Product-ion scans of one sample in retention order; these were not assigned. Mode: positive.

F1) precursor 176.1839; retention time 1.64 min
```
[159.107] 40
[158.113] 39
[158.000] 100
[153.022] 32
[142.978] 35
[141.956] 43
[132.002] 39
[121.035] 48
[118.999] 39
[118.083] 46
[115.029] 45
[99.075] 42
```

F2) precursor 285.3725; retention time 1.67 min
```
[283.149] 81
[257.244] 87
[247.240] 62
[239.022] 67
[238.213] 81
[229.213] 85
[227.082] 83
[227.004] 65
[225.988] 63
[196.000] 58
[193.994] 48
[183.991] 87
[161.008] 25
[160.927] 81
[123.113] 92
[121.103] 100
[103.074] 79
```

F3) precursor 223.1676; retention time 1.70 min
```
[221.077] 56
[206.114] 49
[200.968] 61
[195.012] 44
[183.980] 66
[183.093] 57
[182.980] 53
[182.973] 100
[180.943] 41
[178.040] 39
[176.992] 57
[164.981] 56
[161.010] 42
[141.952] 85
[140.005] 48
[132.962] 56
[128.963] 60
[116.972] 53
[111.967] 37
[111.080] 76
[97.966] 57
[95.085] 76
```

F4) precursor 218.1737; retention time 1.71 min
```
[198.981] 12
[184.104] 83
[167.975] 100
[156.122] 87
[145.081] 87
[144.078] 77
[143.068] 79
[89.962] 77
```

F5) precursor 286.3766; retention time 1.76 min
```
[271.014] 89
[260.842] 62
[248.236] 75
[224.111] 37
[195.098] 63
[195.012] 62
[193.938] 19
[192.972] 71
[192.001] 100
[177.056] 55
[167.135] 22
[153.981] 60
[130.996] 42
[125.092] 59
[98.091] 49
[76.935] 8
```

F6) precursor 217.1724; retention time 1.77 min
```
[215.091] 73
[203.863] 85
[201.108] 58
[201.001] 55
[194.984] 71
[188.075] 85
[186.931] 75
[186.042] 96
[183.108] 100
[179.045] 80
[174.989] 78
[173.078] 73
[145.081] 65
[144.096] 69
[144.075] 67
[143.070] 78
[130.998] 71
[128.986] 89
[111.036] 49
[102.088] 67
[99.039] 69
```

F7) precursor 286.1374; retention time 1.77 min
```
[255.048] 14
[243.224] 26
[243.038] 38
[242.963] 30
[239.022] 100
[238.011] 23
[231.732] 13
[226.063] 29
[215.193] 27
[211.132] 38
[210.961] 32
[206.197] 21
[193.999] 17
[147.919] 45
[135.030] 38
[116.108] 39
```

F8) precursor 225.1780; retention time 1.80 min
```
[223.092] 100
[223.059] 20
[218.022] 34
[207.035] 38
[205.030] 29
[189.007] 40
[182.975] 32
[182.956] 24
[181.058] 46
[180.007] 44
[179.031] 42
[155.070] 30
[141.958] 42
[133.076] 32
[121.040] 41
[120.913] 38
[111.952] 33
[107.071] 31
[107.004] 20
[95.081] 30
```

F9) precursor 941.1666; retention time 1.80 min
```
[865.786] 83
[854.174] 42
[853.453] 73
[845.317] 50
[786.841] 90
[770.886] 92
[764.788] 63
[725.006] 21
[689.057] 19
[688.749] 46
[549.815] 79
[544.941] 100
[508.890] 77
[475.660] 42
[468.746] 73
[401.075] 71
[371.725] 69
[341.840] 73
[335.710] 67
[314.064] 67
[189.051] 71
```

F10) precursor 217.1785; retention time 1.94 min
```
[215.138] 69
[215.109] 88
[215.087] 85
[215.018] 100
[201.108] 98
[200.091] 27
[178.095] 77
[177.004] 92
[170.146] 85
[156.055] 75
[155.104] 67
[144.079] 69
[123.056] 35
```

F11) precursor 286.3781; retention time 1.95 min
```
[284.144] 79
[272.168] 71
[269.036] 69
[268.172] 54
[267.123] 65
[251.943] 69
[251.132] 79
[250.997] 67
[248.996] 63
[239.154] 71
[238.112] 96
[229.014] 67
[227.007] 62
[223.049] 69
[196.011] 85
[193.991] 89
[192.983] 89
[191.183] 65
[172.032] 81
[160.905] 75
[121.097] 81
[98.974] 100
```

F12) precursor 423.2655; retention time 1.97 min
```
[403.030] 23
[384.279] 35
[380.710] 24
[375.048] 24
[355.998] 27
[322.653] 22
[292.097] 35
[291.084] 100
[260.794] 22
[257.986] 30
[250.083] 22
[227.112] 20
[226.114] 36
[224.094] 25
[223.089] 26
[182.080] 9
[149.024] 9
[143.044] 28
[141.945] 29
[139.037] 31
[130.996] 30
[110.068] 25
```

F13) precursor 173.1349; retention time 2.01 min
```
[171.180] 27
[171.097] 87
[171.073] 100
[171.000] 25
[170.818] 24
[156.110] 49
[126.049] 62
[115.034] 76
[88.978] 96
```

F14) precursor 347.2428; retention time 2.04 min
```
[345.134] 31
[311.949] 30
[305.074] 47
[294.983] 27
[289.015] 27
[288.214] 42
[267.114] 41
[257.063] 28
[257.038] 55
[252.977] 31
[245.969] 29
[239.234] 25
[218.178] 27
[212.972] 29
[193.047] 38
[185.078] 100
[170.055] 33
[154.981] 32
[153.054] 35
[140.043] 36
[125.057] 42
[105.026] 35
```

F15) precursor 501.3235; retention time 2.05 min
```
[499.143] 60
[492.086] 58
[458.191] 88
[435.110] 58
[434.057] 72
[414.074] 82
[410.103] 68
[406.116] 68
[398.048] 78
[387.982] 82
[384.041] 62
[369.114] 82
[343.115] 78
[324.653] 100
[288.816] 77
[285.014] 80
[236.071] 57
[229.041] 58
[228.990] 70
[201.860] 68
[154.993] 68
[150.002] 83
```

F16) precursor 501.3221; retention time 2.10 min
```
[499.165] 44
[467.137] 95
[457.178] 73
[448.789] 67
[445.305] 73
[443.136] 67
[441.309] 44
[428.890] 38
[407.047] 100
[363.975] 36
[353.008] 71
[322.209] 65
[263.277] 40
[260.935] 60
[256.961] 87
[236.108] 58
[234.104] 76
[205.854] 76
[188.868] 36
[187.876] 65
[181.058] 82
[137.053] 71
```

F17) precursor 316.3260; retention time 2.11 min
```
[302.110] 100
[299.108] 70
[297.109] 34
[296.773] 44
[286.278] 92
[281.064] 80
[279.116] 34
[273.977] 80
[272.086] 84
[272.034] 72
[245.077] 72
[239.060] 52
[226.066] 74
[223.028] 86
[222.084] 84
[221.927] 78
[211.204] 78
[171.097] 90
```

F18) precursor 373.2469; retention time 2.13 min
```
[371.219] 70
[337.897] 70
[335.174] 70
[333.057] 77
[331.095] 74
[317.147] 66
[313.067] 74
[312.033] 94
[311.004] 79
[293.123] 100
[274.999] 68
[261.134] 77
[243.010] 66
[242.142] 91
[241.155] 96
[234.987] 94
[231.160] 98
[192.986] 81
[183.072] 79
[180.961] 91
[174.024] 100
[150.930] 94
```

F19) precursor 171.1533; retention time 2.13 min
```
[154.983] 97
[152.973] 32
[152.115] 68
[151.944] 42
[144.139] 11
[142.975] 70
[132.987] 100
[130.007] 53
[126.161] 19
[126.088] 98
[125.951] 72
[125.055] 58
[124.077] 70
[107.082] 54
```

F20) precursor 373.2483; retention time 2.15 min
```
[371.163] 100
[357.207] 48
[357.098] 61
[334.111] 72
[328.166] 48
[323.017] 59
[319.390] 78
[313.183] 75
[283.079] 57
[255.980] 49
[239.049] 62
[235.067] 55
[217.060] 78
[209.058] 43
[187.110] 72
[186.029] 55
[175.107] 51
[174.011] 86
[171.091] 51
[159.065] 55
[131.044] 67
[127.088] 57
```

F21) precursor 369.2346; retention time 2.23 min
```
[354.198] 46
[349.063] 50
[324.023] 89
[311.067] 61
[306.178] 100
[296.043] 87
[280.051] 56
[279.112] 70
[277.062] 61
[267.266] 56
[243.208] 80
[209.963] 50
[209.919] 78
[176.136] 74
[152.061] 93
[137.056] 65
```

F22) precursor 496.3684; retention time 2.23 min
```
[494.756] 35
[494.119] 22
[493.173] 20
[439.279] 25
[404.158] 20
[400.342] 29
[366.153] 25
[351.115] 35
[351.089] 24
[303.124] 20
[299.122] 22
[290.991] 21
[281.097] 19
[263.098] 21
[245.912] 20
[205.064] 24
[192.920] 22
[185.077] 100
[169.044] 23
[154.058] 43
[153.049] 25
[127.029] 20
```

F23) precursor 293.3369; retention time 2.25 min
```
[275.117] 12
[252.025] 12
[212.032] 8
[207.058] 22
[206.185] 17
[190.998] 17
[186.010] 3
[178.880] 24
[173.099] 17
[161.131] 16
[160.132] 100
[157.081] 24
[142.120] 14
[140.099] 20
[133.024] 13
[127.094] 15
[114.089] 16
```

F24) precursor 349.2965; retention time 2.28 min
```
[305.086] 37
[293.123] 30
[265.117] 25
[260.013] 26
[259.058] 31
[253.085] 35
[251.022] 24
[227.052] 23
[221.009] 29
[212.084] 26
[209.966] 26
[207.066] 23
[187.086] 40
[185.080] 100
[154.062] 24
[132.955] 27
[131.000] 24
[126.098] 31
[124.997] 39
[123.849] 33
[110.034] 22
[96.039] 24
```

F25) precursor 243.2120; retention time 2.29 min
```
[241.107] 60
[225.121] 68
[209.116] 29
[206.060] 32
[203.026] 34
[198.143] 41
[198.125] 34
[197.129] 100
[189.136] 37
[183.139] 35
[183.093] 30
[178.048] 30
[154.038] 32
[153.045] 41
[152.022] 32
[132.099] 58
[130.998] 31
[130.007] 27
[129.060] 27
[125.097] 30
[115.043] 34
[101.030] 27
```

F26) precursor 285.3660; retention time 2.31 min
```
[283.149] 76
[271.230] 51
[267.166] 46
[265.253] 100
[244.993] 57
[244.949] 58
[244.234] 43
[243.126] 57
[242.241] 51
[241.953] 46
[225.120] 66
[193.996] 63
[193.000] 57
[189.122] 43
[166.986] 53
[155.065] 70
[138.837] 70
[130.998] 52
[125.088] 49
[125.055] 54
[116.972] 60
[103.072] 57
```

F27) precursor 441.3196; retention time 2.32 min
```
[439.192] 58
[404.814] 77
[404.114] 100
[401.187] 42
[399.236] 53
[384.197] 86
[381.297] 41
[364.187] 74
[357.746] 39
[337.064] 65
[311.169] 52
[309.231] 56
[303.110] 59
[299.015] 65
[283.806] 50
[257.083] 82
[204.077] 83
[197.080] 53
[185.037] 61
[184.942] 42
[181.988] 67
[147.039] 67
```

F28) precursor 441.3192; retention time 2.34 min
```
[439.184] 57
[405.219] 72
[385.200] 48
[382.347] 57
[374.254] 43
[364.077] 100
[347.055] 50
[329.180] 83
[322.120] 60
[320.106] 97
[311.938] 52
[304.102] 62
[299.095] 66
[299.060] 66
[281.027] 64
[243.084] 48
[236.182] 100
[226.025] 41
[212.000] 83
[203.049] 79
[199.127] 55
[139.032] 64
```

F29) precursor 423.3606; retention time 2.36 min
```
[421.232] 61
[407.192] 71
[403.342] 51
[403.154] 80
[402.072] 71
[383.118] 73
[376.263] 63
[373.127] 65
[364.883] 59
[339.197] 61
[339.109] 78
[336.228] 100
[329.978] 53
[328.303] 37
[291.076] 33
[278.790] 71
[269.105] 75
[252.048] 55
[237.103] 71
[225.053] 39
[196.937] 94
[152.069] 82
```

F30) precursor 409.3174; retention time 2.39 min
```
[406.449] 100
[391.683] 52
[388.194] 19
[365.035] 56
[364.142] 68
[348.168] 76
[336.662] 62
[325.256] 60
[323.200] 52
[307.917] 71
[296.136] 98
[294.109] 36
[286.046] 48
[260.932] 30
[204.091] 51
[191.183] 70
[186.920] 48
[185.099] 40
[178.104] 25
[178.077] 70
[173.073] 68
[165.158] 29
```

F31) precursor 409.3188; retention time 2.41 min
```
[371.231] 77
[364.104] 100
[364.051] 81
[363.080] 60
[361.114] 68
[353.240] 74
[351.007] 60
[349.153] 96
[344.056] 66
[318.102] 64
[318.083] 85
[317.913] 57
[287.067] 81
[282.256] 58
[267.921] 62
[265.990] 66
[257.076] 77
[246.978] 77
[241.072] 62
[227.025] 98
[224.913] 58
[201.897] 83
```

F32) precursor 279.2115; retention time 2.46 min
```
[277.145] 91
[277.105] 77
[267.016] 59
[265.224] 38
[264.065] 100
[263.232] 55
[260.993] 75
[245.071] 21
[233.070] 53
[221.030] 83
[215.147] 36
[214.001] 36
[204.108] 85
[204.062] 77
[196.095] 77
[133.086] 72
[120.076] 57
[98.970] 92
[75.089] 62
```

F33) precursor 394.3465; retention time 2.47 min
```
[374.170] 62
[342.062] 71
[339.179] 65
[338.113] 71
[337.298] 40
[335.043] 96
[333.148] 100
[330.101] 71
[327.100] 98
[312.121] 60
[311.158] 87
[301.094] 63
[295.776] 96
[281.081] 94
[265.062] 83
[231.108] 37
[231.030] 73
[209.073] 73
[195.118] 52
[182.077] 67
[168.070] 67
[150.940] 79
```

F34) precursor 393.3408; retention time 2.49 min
```
[391.335] 91
[391.230] 56
[375.861] 33
[372.106] 59
[357.023] 78
[354.876] 54
[347.185] 78
[331.817] 80
[324.242] 35
[315.042] 87
[311.159] 39
[305.971] 65
[267.153] 78
[247.050] 61
[245.916] 59
[244.035] 89
[197.119] 69
[195.123] 81
[192.094] 81
[188.958] 91
[176.895] 100
[149.015] 63
```

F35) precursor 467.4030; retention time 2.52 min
```
[458.170] 67
[451.152] 77
[429.228] 51
[428.025] 49
[422.985] 72
[403.962] 47
[381.148] 100
[379.186] 30
[377.019] 79
[370.893] 53
[347.074] 77
[331.154] 53
[313.092] 75
[287.151] 61
[278.103] 97
[253.135] 70
[243.084] 74
[239.099] 49
[225.074] 37
[211.100] 61
[209.078] 70
```

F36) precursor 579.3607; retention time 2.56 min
```
[577.717] 53
[544.853] 40
[532.642] 38
[522.137] 48
[514.305] 46
[490.120] 100
[489.195] 44
[487.586] 36
[473.164] 36
[468.195] 47
[446.209] 34
[437.168] 38
[380.850] 40
[355.108] 40
[334.130] 44
[313.962] 56
[299.105] 42
[289.080] 49
[258.933] 41
[159.100] 69
[126.094] 67
[113.069] 48
```

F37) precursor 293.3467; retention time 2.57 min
```
[287.057] 47
[277.138] 33
[274.254] 37
[273.180] 26
[267.130] 30
[263.074] 43
[253.246] 35
[252.977] 24
[251.066] 15
[247.028] 47
[244.050] 37
[235.064] 42
[204.859] 36
[173.099] 34
[161.133] 85
[160.132] 100
[156.989] 28
[153.150] 23
[142.120] 36
[140.948] 41
[129.962] 30
[103.969] 46
```

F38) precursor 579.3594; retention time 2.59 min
```
[576.980] 96
[561.151] 100
[530.564] 73
[503.166] 71
[490.080] 60
[467.203] 71
[449.539] 78
[435.214] 60
[399.151] 91
[367.212] 64
[351.141] 64
[333.159] 98
[297.133] 85
[295.153] 73
[289.063] 67
[288.133] 91
[281.137] 62
[279.029] 73
[265.136] 80
[146.061] 82
[131.078] 64
[127.038] 87
```

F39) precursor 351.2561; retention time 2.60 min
```
[349.184] 97
[349.045] 80
[341.212] 88
[318.058] 77
[306.090] 85
[305.690] 100
[305.112] 80
[299.088] 73
[293.205] 90
[293.099] 78
[274.026] 73
[262.036] 73
[227.109] 73
[209.076] 72
[197.085] 72
[182.079] 83
[181.053] 73
[173.102] 75
[170.055] 72
[141.102] 82
[125.130] 80
[109.024] 83
```

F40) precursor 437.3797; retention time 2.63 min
```
[430.710] 100
[430.206] 68
[405.058] 60
[389.127] 60
[377.820] 67
[352.205] 60
[342.253] 62
[341.161] 64
[335.156] 48
[328.159] 60
[316.917] 51
[290.004] 46
[277.121] 44
[273.118] 51
[270.886] 48
[254.077] 71
[249.112] 64
[205.783] 84
[203.176] 70
[139.023] 56
[131.076] 49
[97.096] 52
```

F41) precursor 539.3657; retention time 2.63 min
```
[537.184] 60
[523.101] 53
[509.075] 93
[479.243] 63
[446.154] 56
[425.982] 65
[421.137] 56
[384.185] 75
[353.000] 84
[301.142] 67
[297.133] 63
[287.057] 60
[275.085] 70
[263.119] 70
[244.993] 54
[227.070] 53
[224.051] 51
[182.050] 51
[157.063] 79
[151.038] 88
[118.930] 100
[109.030] 88
```

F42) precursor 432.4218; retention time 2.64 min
```
[416.243] 45
[415.252] 100
[392.226] 39
[388.123] 36
[372.785] 33
[367.045] 34
[354.250] 26
[350.053] 37
[342.235] 45
[317.037] 31
[303.079] 28
[300.155] 28
[277.105] 34
[275.101] 28
[273.065] 26
[261.122] 37
[221.136] 32
[217.010] 30
[195.021] 32
[177.117] 31
[141.154] 30
[131.082] 39
```

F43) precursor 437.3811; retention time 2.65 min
```
[434.965] 98
[418.267] 100
[412.222] 66
[404.237] 68
[392.135] 69
[379.791] 63
[351.182] 68
[347.073] 66
[344.982] 64
[340.081] 69
[297.891] 84
[295.071] 61
[290.021] 71
[288.052] 73
[281.130] 76
[277.128] 71
[275.104] 71
[243.087] 77
[218.952] 63
[209.076] 77
[199.062] 68
[191.116] 63
```

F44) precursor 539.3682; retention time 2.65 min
```
[516.089] 100
[507.500] 61
[498.499] 63
[492.170] 72
[447.054] 53
[443.015] 55
[430.714] 52
[429.158] 79
[412.056] 55
[406.934] 69
[383.043] 53
[369.152] 96
[359.090] 52
[357.136] 52
[324.073] 69
[323.969] 53
[303.283] 59
[283.146] 68
[281.137] 55
[277.121] 52
[171.156] 81
[163.047] 53
```

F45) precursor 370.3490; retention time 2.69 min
```
[368.380] 94
[368.147] 44
[368.109] 82
[356.193] 58
[350.921] 100
[340.088] 54
[333.014] 52
[329.151] 68
[329.071] 84
[324.098] 70
[315.074] 88
[290.967] 94
[282.152] 60
[281.090] 72
[277.065] 62
[263.154] 66
[239.062] 100
[233.076] 62
[213.039] 94
[169.135] 84
[151.069] 78
[103.040] 76
```

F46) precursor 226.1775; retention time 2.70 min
```
[224.138] 61
[224.063] 82
[209.154] 68
[209.115] 65
[207.139] 100
[187.149] 57
[186.956] 56
[185.983] 88
[184.004] 66
[183.968] 82
[179.061] 100
[177.003] 58
[174.006] 61
[164.065] 57
[159.117] 66
[157.146] 77
[152.147] 74
[149.095] 68
[137.999] 62
[113.966] 60
[109.068] 62
[100.040] 77
```

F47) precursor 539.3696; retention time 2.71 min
```
[537.184] 59
[513.673] 70
[502.171] 79
[501.012] 100
[489.490] 80
[478.881] 77
[452.146] 69
[448.194] 56
[447.142] 80
[445.171] 64
[439.538] 64
[359.109] 74
[325.084] 66
[307.145] 54
[297.133] 69
[291.113] 70
[276.148] 74
[181.050] 59
[179.061] 61
[167.068] 64
[154.055] 54
[153.052] 66
```

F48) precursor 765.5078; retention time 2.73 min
```
[762.600] 81
[731.159] 51
[655.051] 46
[615.268] 49
[614.005] 52
[606.191] 67
[591.200] 52
[580.810] 47
[539.197] 100
[531.178] 66
[474.190] 52
[460.114] 49
[415.330] 48
[399.025] 49
[351.096] 47
[318.101] 43
[292.973] 48
[277.095] 53
[268.123] 45
[244.918] 51
[224.937] 51
[158.027] 66
```

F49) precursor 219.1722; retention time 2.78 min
```
[217.130] 46
[217.105] 100
[205.053] 29
[201.085] 62
[191.092] 35
[190.095] 31
[189.179] 8
[189.095] 38
[186.067] 24
[185.129] 35
[178.005] 26
[174.069] 26
[172.095] 12
[157.057] 43
[156.067] 38
[141.064] 30
[139.944] 37
[131.048] 20
[118.072] 42
[109.101] 37
[105.975] 43
[96.044] 35
```

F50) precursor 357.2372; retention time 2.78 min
```
[355.312] 37
[355.191] 35
[340.235] 30
[340.000] 35
[334.089] 35
[331.154] 30
[329.107] 31
[320.098] 100
[319.078] 45
[314.036] 31
[312.096] 46
[311.095] 39
[303.699] 37
[297.026] 36
[281.064] 46
[250.993] 33
[250.110] 44
[249.115] 36
[231.278] 39
[211.106] 31
[189.092] 31
[169.086] 41
```

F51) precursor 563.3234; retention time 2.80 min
```
[555.049] 68
[514.301] 61
[492.696] 74
[485.142] 82
[469.143] 58
[429.913] 58
[427.158] 70
[397.001] 63
[383.157] 86
[351.678] 61
[312.184] 61
[297.160] 93
[287.145] 81
[267.146] 70
[249.109] 75
[241.109] 88
[207.092] 72
[206.088] 100
[185.091] 60
[182.109] 75
[161.059] 63
[145.062] 74
```

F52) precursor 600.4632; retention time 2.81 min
```
[581.334] 16
[575.223] 16
[559.159] 17
[527.018] 18
[521.183] 19
[502.073] 20
[419.094] 16
[417.186] 17
[352.944] 22
[330.973] 19
[307.154] 19
[268.122] 16
[267.123] 30
[263.106] 17
[253.088] 20
[249.111] 100
[240.094] 18
[233.121] 17
[189.084] 20
[161.051] 21
[133.063] 18
[124.051] 17
```

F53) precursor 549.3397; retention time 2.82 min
```
[546.203] 85
[541.279] 55
[526.507] 83
[505.181] 64
[459.053] 74
[457.941] 59
[439.163] 34
[438.042] 100
[429.183] 55
[399.070] 50
[391.128] 48
[367.922] 64
[353.154] 76
[345.145] 55
[313.099] 52
[307.149] 65
[298.974] 79
[281.097] 52
[232.988] 69
[232.857] 36
[182.055] 52
```

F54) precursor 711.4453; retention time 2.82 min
```
[709.389] 100
[698.866] 71
[690.616] 71
[660.072] 88
[654.110] 62
[606.613] 62
[586.146] 59
[579.167] 76
[566.656] 60
[557.692] 69
[531.633] 65
[511.129] 54
[511.003] 63
[419.074] 90
[393.185] 69
[250.121] 60
[249.109] 59
[231.118] 54
[225.200] 93
[196.893] 60
[187.075] 71
[165.089] 75
```

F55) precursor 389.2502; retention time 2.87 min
```
[378.830] 73
[374.104] 60
[373.158] 61
[373.120] 73
[373.085] 89
[372.209] 95
[371.163] 61
[362.091] 58
[345.075] 65
[344.104] 92
[344.070] 84
[339.032] 63
[329.118] 73
[304.091] 76
[284.081] 68
[276.939] 66
[265.098] 100
[229.083] 81
[197.077] 87
[191.067] 60
[170.016] 58
[149.100] 71
```

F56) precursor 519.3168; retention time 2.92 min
```
[517.147] 74
[506.111] 62
[443.481] 88
[438.079] 66
[418.365] 72
[415.038] 79
[408.180] 85
[396.094] 67
[387.143] 66
[365.038] 64
[358.190] 71
[355.071] 72
[338.106] 67
[321.124] 81
[281.080] 71
[261.109] 66
[249.102] 74
[247.087] 69
[227.082] 74
[181.074] 69
[150.097] 100
[121.059] 74
```

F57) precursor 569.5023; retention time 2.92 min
```
[567.101] 68
[562.820] 67
[526.506] 70
[523.151] 85
[514.115] 88
[393.157] 70
[343.100] 72
[341.190] 67
[325.209] 67
[325.098] 90
[323.153] 83
[314.040] 82
[307.156] 83
[281.988] 87
[266.152] 100
[251.123] 67
[249.109] 70
[239.992] 72
[210.956] 67
[210.081] 77
[181.055] 77
[140.064] 85
```

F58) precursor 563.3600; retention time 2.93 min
```
[561.172] 34
[547.332] 100
[534.614] 39
[520.129] 42
[388.154] 39
[376.919] 32
[353.195] 41
[322.152] 34
[313.088] 37
[295.006] 30
[259.058] 36
[255.013] 36
[245.906] 39
[237.005] 33
[203.083] 30
[198.086] 30
[181.983] 30
[175.094] 42
[165.053] 39
[150.063] 34
[133.083] 30
[124.992] 41
```

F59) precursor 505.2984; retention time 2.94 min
```
[502.122] 48
[443.456] 49
[423.120] 47
[419.184] 47
[414.054] 58
[404.678] 57
[402.080] 58
[383.149] 49
[370.369] 52
[366.092] 66
[327.233] 58
[308.322] 47
[299.088] 51
[255.016] 84
[248.020] 47
[242.164] 49
[237.005] 58
[209.154] 90
[205.920] 52
[191.139] 100
[181.046] 77
[133.097] 67
```

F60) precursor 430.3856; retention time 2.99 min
```
[393.248] 25
[370.236] 29
[359.117] 20
[305.158] 31
[298.205] 22
[293.215] 22
[289.185] 21
[282.989] 19
[272.100] 19
[242.139] 19
[227.037] 29
[220.093] 26
[217.119] 25
[216.119] 100
[209.266] 28
[207.130] 25
[205.050] 20
[191.048] 33
[147.056] 22
[123.113] 22
[115.926] 21
[99.043] 20
```

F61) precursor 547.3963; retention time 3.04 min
```
[545.199] 100
[544.696] 71
[544.201] 73
[513.322] 53
[483.154] 73
[456.166] 48
[430.029] 63
[418.190] 75
[392.045] 74
[372.670] 60
[367.014] 53
[364.058] 55
[308.154] 64
[267.150] 60
[253.173] 53
[219.067] 66
[209.110] 59
[175.168] 52
[168.091] 53
[164.075] 81
[137.087] 47
[137.054] 64
```

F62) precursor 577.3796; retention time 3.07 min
```
[575.167] 90
[567.651] 60
[559.168] 61
[530.619] 69
[517.211] 59
[440.118] 59
[403.186] 60
[388.194] 83
[376.232] 71
[376.135] 86
[371.231] 53
[337.154] 61
[324.088] 56
[312.082] 61
[306.919] 73
[288.066] 61
[280.777] 64
[251.079] 64
[243.125] 55
[220.950] 100
[195.065] 50
[142.940] 50
```

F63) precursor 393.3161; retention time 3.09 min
```
[391.175] 57
[389.272] 45
[379.178] 35
[371.710] 48
[331.940] 38
[308.151] 45
[307.111] 44
[301.096] 100
[297.957] 37
[286.103] 17
[227.046] 19
[209.049] 42
[197.077] 55
[191.034] 42
[187.961] 39
[178.061] 38
[175.205] 36
[173.091] 34
[149.019] 47
[80.893] 43
```

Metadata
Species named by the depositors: Homo sapiens
Instrument: maXis
Preparation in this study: Moist swabs (50% ethanol), extracted in ethanol-water (1:1); reverse-phase C18 LC, ESI positive, Bruker maXis Impact MS/MS.
Data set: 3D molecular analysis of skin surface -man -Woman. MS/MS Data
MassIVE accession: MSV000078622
